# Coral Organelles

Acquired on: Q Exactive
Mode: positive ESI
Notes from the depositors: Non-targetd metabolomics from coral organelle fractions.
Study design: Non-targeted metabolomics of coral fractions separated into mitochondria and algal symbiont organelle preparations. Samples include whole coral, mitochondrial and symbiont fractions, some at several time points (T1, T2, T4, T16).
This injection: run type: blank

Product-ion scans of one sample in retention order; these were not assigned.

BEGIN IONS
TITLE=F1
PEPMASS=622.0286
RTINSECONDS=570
245.9344 1
247.9357 1
267.9431 1
269.9427 1
274.9359 1
287.9425 1
289.9411 1
290.9261 1
291.9360 1
292.9196 1
309.9513 1
311.9514 1
329.9586 1
331.9520 3
333.9494 1
349.9649 1
351.9581 3
353.9595 1
373.9641 1
393.9247 1
393.9699 4
395.9637 1
411.9779 1
413.9739 3
415.9750 2
455.9877 3
457.9856 1
475.9945 4
477.9899 7
478.9884 1
494.0039 1
540.0078 18
541.0045 3
558.0202 6
602.0227 1
622.0295 100
END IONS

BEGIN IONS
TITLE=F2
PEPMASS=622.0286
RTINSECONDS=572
125.9907 1
204.9706 1
245.9339 1
269.9335 1
271.9357 1
274.9287 1
289.9439 2
290.9283 1
291.9386 1
310.9271 1
311.9433 1
331.9521 2
333.9505 1
351.9572 2
352.9477 1
353.9582 2
371.9684 1
373.9634 1
391.9702 1
393.9697 5
394.9697 1
395.9646 1
411.9678 1
413.9757 1
415.9732 2
455.9862 4
457.9886 1
475.9491 1
475.9938 4
477.9859 8
478.9863 1
520.0088 1
540.0051 17
541.0066 2
558.0168 6
622.0287 100
END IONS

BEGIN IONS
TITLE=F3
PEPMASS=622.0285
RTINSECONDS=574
125.9910 1
186.9660 1
204.9744 1
244.9259 1
247.9321 1
248.9191 1
287.9462 1
289.9432 1
290.0013 1
290.9277 1
291.9395 1
311.9453 1
329.9588 1
331.9543 2
333.9420 1
351.9578 2
352.9482 1
353.9529 2
354.9361 1
373.9637 1
393.9176 1
393.9730 4
395.9652 1
411.9750 1
413.9744 2
415.9729 3
416.9655 1
455.9870 4
457.9856 2
475.9923 5
477.9883 6
478.9679 1
540.0040 17
541.0065 2
558.0182 6
622.0275 100
END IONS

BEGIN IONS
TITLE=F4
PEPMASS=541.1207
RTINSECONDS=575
123.0411 1
149.0435 3
150.0520 2
165.0351 1
167.0550 8
169.0532 4
170.0525 2
190.8954 1
193.0870 1
203.0924 1
223.0581 1
227.0382 2
228.0432 1
238.1184 1
239.0955 3
255.0295 1
281.0590 2
282.2776 3
283.0555 1
283.2778 2
299.0560 4
300.0315 1
300.0623 4
300.3168 2
301.0598 12
302.0596 2
321.1714 1
345.9827 2
346.9729 2
347.9917 2
360.0143 1
439.8012 1
499.2628 1
541.1197 100
END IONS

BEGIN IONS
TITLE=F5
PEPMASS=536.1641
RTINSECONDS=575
147.0635 8
149.0438 12
150.0444 3
167.0544 42
168.0527 4
223.0637 11
225.0437 9
226.0190 3
226.0415 3
239.0959 15
240.0981 3
265.0197 3
281.0097 3
281.0506 15
282.2765 10
283.0081 3
283.0291 3
283.2767 3
284.0271 4
299.0607 100
300.0609 36
301.0591 9
318.7914 7
336.8008 3
344.9758 28
345.9760 7
346.9816 5
354.8105 3
359.0391 7
360.0159 3
364.7913 3
365.1656 3
381.7982 5
415.0327 11
416.0390 4
453.7814 3
END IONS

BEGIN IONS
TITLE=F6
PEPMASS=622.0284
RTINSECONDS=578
125.9930 1
204.9709 1
245.9345 1
287.9449 1
289.9393 2
290.0087 1
290.9224 1
291.9383 1
292.9143 1
309.9488 1
329.9554 1
331.9529 3
333.9518 1
349.9669 1
351.9575 2
352.9426 1
353.9583 1
391.9774 1
393.9691 4
411.9815 1
413.9789 2
414.9663 1
415.9767 3
416.9568 1
455.9882 4
457.9763 1
475.9911 4
477.9894 6
478.9931 1
496.0011 1
539.9425 1
540.0067 15
541.0101 2
542.0066 1
558.0161 5
622.0289 100
END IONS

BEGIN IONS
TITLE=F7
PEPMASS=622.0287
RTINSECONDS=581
125.9890 1
204.9753 1
245.9367 1
267.9383 1
269.9379 1
274.9321 1
287.9454 2
288.9288 1
289.9432 2
290.9227 1
291.9406 1
309.9479 1
311.9407 1
329.9558 1
331.9518 2
333.9430 1
351.9608 2
371.9663 1
373.9651 1
393.9702 5
395.9703 1
411.9819 1
413.9775 3
415.9710 3
416.9595 1
455.9839 4
457.9804 1
475.9932 5
477.9882 8
478.9872 1
540.0074 15
541.0037 2
558.0145 5
559.0123 1
602.0284 1
622.0283 100
END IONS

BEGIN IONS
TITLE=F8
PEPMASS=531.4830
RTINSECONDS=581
115.0756 7
116.0633 6
128.0699 7
163.0010 6
207.1763 7
223.9985 7
259.0482 5
286.8940 9
293.1689 6
330.8443 6
334.8110 5
355.2834 8
444.3051 7
531.4893 100
END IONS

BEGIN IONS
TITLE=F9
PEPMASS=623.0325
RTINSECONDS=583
168.0029 4
186.9586 6
208.9631 5
245.9386 5
247.9352 7
269.9421 6
274.9294 6
287.9473 7
289.9376 6
290.9209 6
292.9211 5
329.9568 7
331.9544 13
333.9533 7
351.9600 10
371.9596 5
373.9680 7
391.9870 4
393.9677 26
395.9638 9
411.9812 6
413.9791 9
414.9581 6
415.9703 20
455.9826 24
457.9839 8
475.9930 29
477.9905 39
478.9784 7
539.9012 5
539.9534 9
540.0040 100
541.0044 10
542.0009 7
558.0180 31
623.0333 100
END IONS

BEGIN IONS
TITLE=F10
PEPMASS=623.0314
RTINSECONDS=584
125.9913 7
204.9760 5
206.9697 5
247.9305 4
248.9788 6
269.9342 8
288.9259 4
289.9432 6
291.9365 4
309.9548 4
311.9388 4
329.9530 4
331.9527 12
349.9666 4
351.9568 12
352.9419 5
353.9597 5
373.9666 4
391.9652 4
393.9694 27
395.9640 4
413.9760 18
414.9748 4
415.9696 11
455.9908 23
457.9807 12
475.9971 20
476.9870 4
477.9892 52
478.9813 6
494.0069 4
540.0078 100
541.0154 10
558.0170 34
559.0217 4
623.0303 71
END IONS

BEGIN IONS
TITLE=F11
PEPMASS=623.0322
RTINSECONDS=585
99.9965 4
125.9937 4
206.9647 4
267.9411 5
269.9417 5
269.9975 5
274.9365 6
287.9423 6
289.9415 11
292.9178 5
329.9546 7
331.9522 11
333.9628 4
336.9417 4
351.9609 9
353.9508 7
354.9428 4
373.9687 10
391.9709 5
393.9743 19
395.9709 4
413.9769 14
415.9706 13
455.9870 25
457.9767 7
475.9966 21
476.9877 4
477.9875 31
478.9904 4
538.0055 4
540.0043 100
541.0118 14
558.0173 34
559.0209 7
602.0247 4
623.0349 75
END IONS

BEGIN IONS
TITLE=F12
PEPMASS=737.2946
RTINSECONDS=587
122.9878 6
155.0144 8
169.1599 6
190.9017 6
209.0775 7
228.8740 6
264.8414 7
277.0392 6
277.1677 5
285.8091 9
305.1565 6
312.1994 6
322.1616 6
345.1267 17
353.1609 5
437.1931 7
457.2510 22
498.2844 5
512.0699 5
523.6925 7
551.3091 6
569.3821 100
570.3308 8
570.3792 18
571.3751 7
572.3759 8
646.4318 5
734.3619 6
END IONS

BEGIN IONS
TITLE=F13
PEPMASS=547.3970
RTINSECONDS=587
138.8898 7
149.0729 6
174.9870 6
181.8778 5
193.0133 100
197.0747 6
211.0218 6
212.0629 6
216.1016 8
234.0766 6
239.1345 7
250.1517 6
252.0909 5
279.0594 6
284.0795 8
303.1344 5
305.1414 34
306.1354 13
END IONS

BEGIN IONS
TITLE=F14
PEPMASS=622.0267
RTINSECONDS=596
206.9671 1
209.0745 1
212.9191 1
248.9856 1
268.9259 1
269.9357 1
274.9306 1
287.9500 2
289.9430 3
291.9380 1
292.9302 1
311.9471 2
331.9561 4
333.9405 1
351.9593 2
352.9453 1
353.9607 2
371.9681 1
373.9639 1
391.9801 1
393.9725 3
413.9736 3
415.9687 4
416.9640 1
455.9955 2
457.9972 2
476.0008 4
477.9856 6
478.9921 1
494.0003 1
496.0029 1
540.0064 16
541.0073 2
558.0242 5
559.0258 1
622.0348 100
END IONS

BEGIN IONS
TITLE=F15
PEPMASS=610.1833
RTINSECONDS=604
147.0668 5
149.0440 12
167.0556 33
168.0534 8
221.0850 16
223.0622 5
225.0408 8
239.0933 78
240.0948 15
241.0932 9
266.9968 13
281.0530 12
284.0318 5
285.0075 62
286.0109 12
287.0107 7
299.0606 53
300.0609 19
301.0569 6
303.0160 13
344.9751 11
355.0686 100
356.0681 47
357.0675 18
358.0641 4
359.0255 6
373.0798 10
374.0792 4
400.9806 7
401.9842 5
415.0364 14
416.0316 9
418.9944 26
419.9874 7
420.9890 5
489.0533 5
END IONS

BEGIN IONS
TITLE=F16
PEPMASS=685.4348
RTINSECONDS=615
420.2170 1
685.4354 100
END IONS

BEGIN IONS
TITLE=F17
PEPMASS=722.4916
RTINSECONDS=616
439.1956 7
495.2653 17
496.2654 7
497.2571 3
551.2327 3
551.3276 24
552.3327 9
607.3847 20
608.4002 8
609.4022 2
663.4534 10
664.4555 7
685.3240 3
685.4362 100
686.4435 7
END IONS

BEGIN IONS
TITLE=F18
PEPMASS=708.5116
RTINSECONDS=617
383.1396 5
439.2015 22
440.2107 4
495.2660 100
496.2673 31
497.2720 5
551.3278 100
552.3289 37
553.3400 6
607.3899 83
608.2999 3
608.3938 25
609.3995 6
663.4554 37
664.4547 19
665.4634 5
END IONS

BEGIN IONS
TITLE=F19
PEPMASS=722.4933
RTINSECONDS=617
130.9850 4
132.9889 3
156.9909 3
175.0335 3
176.0696 4
181.0362 3
216.9223 5
220.9630 3
226.0215 3
226.9473 5
231.0521 3
239.0239 3
250.1192 3
313.2789 4
410.4701 3
439.2032 6
495.2603 22
496.2558 7
505.3347 3
551.3299 24
552.3286 7
553.3433 4
577.1064 3
607.3851 16
608.4035 5
653.1380 3
663.4570 12
664.4632 5
665.4535 3
685.3218 3
685.4327 100
686.4363 4
686.4704 3
END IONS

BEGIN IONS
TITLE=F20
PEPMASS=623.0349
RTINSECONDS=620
127.0883 9
134.0155 9
166.9337 9
175.0088 8
182.9715 8
235.1349 9
246.9272 9
248.9737 8
267.9349 16
285.0353 8
289.9391 15
290.9312 8
310.9938 11
311.0416 9
329.9575 15
331.9521 18
349.9637 10
352.9297 9
353.9637 14
367.0541 9
373.9535 14
393.9666 18
413.9756 42
414.9486 9
424.1441 10
428.0856 8
455.9871 12
457.9816 11
475.9885 16
477.9898 24
539.9550 9
540.0031 100
540.9994 15
557.8730 10
558.0245 31
623.0316 93
END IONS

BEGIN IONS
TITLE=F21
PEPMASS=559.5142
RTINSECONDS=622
107.9669 5
123.0453 5
132.9834 6
171.0260 5
172.9715 5
180.0955 7
194.1241 6
200.9430 5
206.8898 5
209.0782 5
226.9578 5
242.0049 5
265.1469 6
268.2207 5
275.0679 6
308.1223 6
320.9882 7
321.1351 5
323.1626 5
449.3755 5
559.5162 100
END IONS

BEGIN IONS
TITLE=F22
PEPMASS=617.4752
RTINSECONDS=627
139.0139 4
190.0565 5
216.9211 4
219.0112 3
233.0236 4
235.1244 3
245.0799 3
252.0166 3
256.9582 3
284.9144 4
285.1280 3
297.0267 3
331.1812 4
357.2275 3
380.7736 3
391.9659 4
418.9831 4
540.0109 5
559.5176 100
560.3702 3
560.5185 37
561.5347 3
615.5746 8
END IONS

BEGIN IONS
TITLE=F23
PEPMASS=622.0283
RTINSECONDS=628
129.9417 1
189.0176 2
245.0941 1
248.9470 2
267.9429 1
270.9850 2
274.9361 2
288.9444 2
297.1467 1
313.1378 1
329.9581 2
331.9615 2
351.9614 2
352.9502 2
353.9573 1
354.9230 1
373.9750 2
393.9694 5
403.1556 1
413.9743 4
415.9728 3
437.1931 2
455.9898 4
475.9921 6
477.9855 7
478.9617 2
496.0266 2
538.0389 2
540.0036 14
541.0101 3
555.3357 2
558.0087 6
559.5179 10
560.5244 5
561.5202 3
622.0290 100
END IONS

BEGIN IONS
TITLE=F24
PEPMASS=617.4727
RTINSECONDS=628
177.0145 6
185.0259 5
197.0841 7
207.0995 5
216.9231 8
223.0865 8
231.0594 6
247.9359 8
279.0371 7
283.0570 6
307.1083 7
324.1118 5
329.1557 5
380.1243 5
383.1750 6
399.9890 5
415.0107 5
448.2569 5
559.3301 7
559.3916 11
559.5104 100
560.5204 46
615.5273 11
615.5839 12
END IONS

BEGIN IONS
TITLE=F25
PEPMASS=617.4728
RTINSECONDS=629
106.9465 6
140.0642 6
154.9872 7
161.0185 6
174.9535 6
175.0359 11
181.0702 7
190.0432 6
198.9871 6
210.0528 6
218.9162 8
225.0732 6
226.9555 7
230.8837 6
250.1963 5
259.1236 6
261.1759 6
310.9272 7
323.9892 6
331.9488 5
344.9066 5
356.9194 5
391.1341 6
438.0490 5
459.0472 5
559.5193 100
560.5100 33
615.5754 19
END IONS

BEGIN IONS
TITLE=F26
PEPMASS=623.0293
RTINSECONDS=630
147.0048 10
184.8888 19
195.1041 10
216.9208 13
225.9284 9
246.0392 12
248.0031 10
248.9699 9
262.9218 11
267.9489 10
275.0599 14
309.1375 12
316.9160 10
331.9497 31
334.1699 10
373.2017 9
377.9560 12
393.9760 29
411.9681 12
413.9771 24
415.9671 18
418.9830 9
420.6622 10
421.2365 11
455.9881 33
477.9828 29
540.0046 100
541.0106 14
555.0278 10
558.0051 29
559.5102 18
560.5251 12
575.2886 10
602.0302 9
620.4510 10
623.0349 94
END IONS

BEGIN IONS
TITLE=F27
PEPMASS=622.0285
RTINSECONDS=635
137.0577 2
149.9518 2
152.9621 2
175.0269 2
176.0723 2
185.0111 2
195.0566 2
207.9999 1
216.9279 2
232.0507 2
247.9328 2
274.9318 2
287.9409 2
290.8992 2
291.9288 1
292.8830 2
292.9138 2
296.9887 2
308.9245 2
329.9499 2
331.9561 2
351.9586 2
393.9763 4
415.9485 2
423.0965 2
455.9912 3
456.9913 2
457.9864 3
476.0018 4
477.9942 13
478.9757 2
540.0068 16
557.0242 2
558.0136 7
602.9904 2
622.0282 100
END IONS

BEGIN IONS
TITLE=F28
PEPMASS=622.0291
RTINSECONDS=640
120.9921 2
125.9890 3
174.0182 2
175.0287 2
191.0210 2
231.0691 2
247.9355 3
252.8795 3
259.1255 2
267.9547 2
272.7998 2
289.9495 4
290.9280 2
310.9991 2
320.1047 2
331.9518 2
340.0290 2
351.9582 3
353.9567 2
393.9703 4
395.9685 2
413.9713 3
415.9695 3
419.1098 2
455.9947 3
457.9742 2
476.0027 5
477.9911 5
484.2236 2
539.9358 2
540.0052 14
540.9970 2
557.9401 2
558.0210 5
619.3312 2
622.0314 100
END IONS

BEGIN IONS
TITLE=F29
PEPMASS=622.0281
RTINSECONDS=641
158.9665 2
198.0797 2
208.0195 2
216.9257 2
226.9562 3
228.9737 4
268.9976 2
269.9330 3
286.9880 3
289.0453 2
289.9445 5
292.9178 4
306.9202 2
321.1622 2
333.9474 2
351.9511 2
352.9297 2
366.9179 2
371.9633 2
373.9629 2
393.9534 2
401.0335 2
413.9638 2
415.9698 4
455.9220 3
455.9872 5
457.9711 2
476.0059 3
477.9901 11
495.9941 3
540.0028 13
541.0016 3
557.9989 3
558.0268 3
559.0200 2
622.0297 100
END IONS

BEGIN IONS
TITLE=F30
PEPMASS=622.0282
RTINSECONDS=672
155.9598 4
175.0357 8
176.0653 4
216.9239 7
233.0659 6
252.8802 5
252.9634 7
261.1755 4
271.0216 5
272.9748 6
275.2001 4
307.0032 4
321.1702 4
323.0042 4
331.9513 4
333.1142 4
353.9531 5
359.0788 4
360.1544 4
369.1393 5
393.9692 10
410.9579 6
411.9714 5
413.9739 14
417.0271 4
417.1105 4
430.2154 4
455.9237 4
455.9864 4
476.0034 5
476.9787 6
477.9889 16
540.0059 25
558.0225 11
601.3889 4
622.0309 100
END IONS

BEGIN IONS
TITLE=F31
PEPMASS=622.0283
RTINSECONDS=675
123.0762 4
158.9630 4
177.0188 3
209.0714 4
226.9511 6
239.0305 3
250.9428 3
250.9925 3
259.0912 3
267.1165 4
309.9518 3
311.9702 3
336.9448 3
351.2003 3
367.1820 3
391.9782 3
392.1804 3
407.1000 5
413.9681 4
431.1472 3
475.9810 3
476.0100 5
477.9884 5
519.1966 3
520.2713 3
527.3561 4
539.9376 3
540.0145 14
540.9995 3
558.0136 7
622.0274 100
END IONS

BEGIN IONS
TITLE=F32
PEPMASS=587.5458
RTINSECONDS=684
103.0150 5
120.0058 8
131.1609 6
140.9753 6
159.9609 7
172.9792 6
175.0300 6
176.0677 11
179.0647 6
245.1131 6
247.1271 8
283.1089 6
302.1214 8
317.2092 6
349.1069 7
367.1678 6
585.5109 7
587.5485 100
END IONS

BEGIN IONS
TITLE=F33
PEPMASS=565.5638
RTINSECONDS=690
104.1083 3
151.1126 3
158.9626 15
163.0717 4
175.0309 4
175.9507 3
184.8889 5
184.9815 5
226.9475 29
237.1095 3
239.8211 3
241.0482 4
255.0759 4
259.1125 3
281.2914 17
282.2718 94
283.2802 15
284.2816 6
295.0822 3
299.2586 4
299.2931 9
309.3291 13
310.3022 100
311.3113 10
312.3041 3
323.1564 3
327.3073 5
327.3369 13
328.3252 3
329.0439 3
343.2148 4
345.2244 3
565.5609 3
END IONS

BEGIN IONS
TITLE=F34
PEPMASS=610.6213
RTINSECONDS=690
103.0150 5
132.9855 4
134.9967 5
145.0558 6
150.9586 5
151.9867 6
158.0191 5
158.9611 17
174.0104 8
175.0327 7
197.0211 6
203.0611 5
205.0484 7
226.9498 8
237.0332 5
243.0253 6
249.2422 4
273.0767 5
276.0785 6
281.2907 17
282.2749 100
283.2771 9
299.3046 34
309.3209 19
310.2794 14
310.3103 99
327.3367 49
328.3321 11
355.7957 4
386.9727 7
471.1595 5
475.1882 4
547.5794 5
565.5567 7
END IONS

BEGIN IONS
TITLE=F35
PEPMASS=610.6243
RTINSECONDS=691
109.1056 4
118.9747 5
132.9912 4
134.0184 4
134.9935 4
172.9740 4
184.8860 3
190.0475 4
203.0262 3
236.9214 4
269.0163 4
270.9846 4
281.1761 4
281.2972 19
282.2766 85
283.2821 17
284.2829 5
291.0802 3
299.2622 3
299.3043 29
300.2755 4
300.3098 13
303.1023 4
309.3262 25
310.3072 100
311.2823 10
311.3088 22
312.3144 6
327.3361 34
328.3439 9
361.0859 3
440.2256 3
472.9236 4
540.1971 4
565.5638 19
566.5632 7
END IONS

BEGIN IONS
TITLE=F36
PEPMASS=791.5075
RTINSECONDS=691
104.9989 7
123.0384 5
156.9895 7
157.9509 5
158.9667 16
161.0117 6
162.9907 5
191.0685 6
203.0321 6
204.9803 5
205.0548 5
225.0409 5
226.9173 7
226.9544 8
233.1808 5
249.1181 5
256.9620 5
260.0294 5
293.9868 5
311.2513 6
312.0447 5
313.1241 5
363.9281 5
377.1687 5
455.2568 5
520.2532 5
533.1320 5
558.0401 5
587.4544 7
587.5463 100
588.5546 40
589.5574 9
787.0087 6
END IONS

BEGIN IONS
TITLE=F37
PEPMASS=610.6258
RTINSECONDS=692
134.0194 3
175.0305 4
185.9842 3
197.9865 3
199.0709 3
201.0092 3
216.9210 3
226.9538 4
266.2219 3
281.2953 18
282.2350 6
282.2798 83
283.2804 16
284.2925 4
299.3091 45
300.3118 6
309.3258 26
310.3099 100
311.3113 31
327.3362 37
328.3372 6
329.3575 4
359.1450 3
375.0478 4
431.2509 3
520.2905 3
541.2707 3
565.4801 4
565.5665 11
566.5648 6
567.5710 4
608.2678 3
END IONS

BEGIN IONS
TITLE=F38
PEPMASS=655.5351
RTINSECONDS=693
175.0054 7
176.0667 14
177.0872 7
189.0439 8
204.9800 7
216.9417 7
227.9402 7
233.1093 7
270.9298 5
283.0723 6
285.1412 5
335.9883 6
347.1091 6
364.1245 7
418.8965 5
423.1675 5
587.5477 100
588.4814 7
588.5564 23
589.5569 12
END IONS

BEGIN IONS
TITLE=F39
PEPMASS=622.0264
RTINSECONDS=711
175.0373 4
176.0674 4
184.8942 4
217.1112 4
226.9471 5
227.0238 5
252.9684 5
259.0123 5
273.1571 6
274.9193 5
277.1454 7
289.9472 8
310.9102 6
317.1126 4
320.9490 5
320.9905 4
325.0527 5
327.1395 4
331.9584 13
353.9478 4
363.1929 6
365.1484 9
367.0280 5
391.9779 5
393.9626 9
415.9656 7
416.9721 5
437.1802 5
455.9852 9
476.0031 9
476.9997 4
477.9856 12
540.0015 23
553.2670 4
620.3806 4
622.0300 100
END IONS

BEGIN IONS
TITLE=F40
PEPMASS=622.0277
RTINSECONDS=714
137.0518 5
142.0814 5
144.0013 5
158.9666 7
162.0523 8
162.9917 4
163.0700 5
175.0414 4
211.0427 5
217.0897 4
219.0620 4
223.1040 4
243.9464 5
245.9165 5
248.9833 5
252.9431 5
273.0980 4
283.0131 4
285.1385 4
289.9448 6
315.1931 4
353.9596 6
363.1535 4
365.2009 4
393.9776 15
395.9699 4
411.9946 4
421.0804 4
455.9828 5
477.9833 5
486.9699 4
539.9991 25
557.2998 4
558.0143 4
559.0236 7
622.0314 100
END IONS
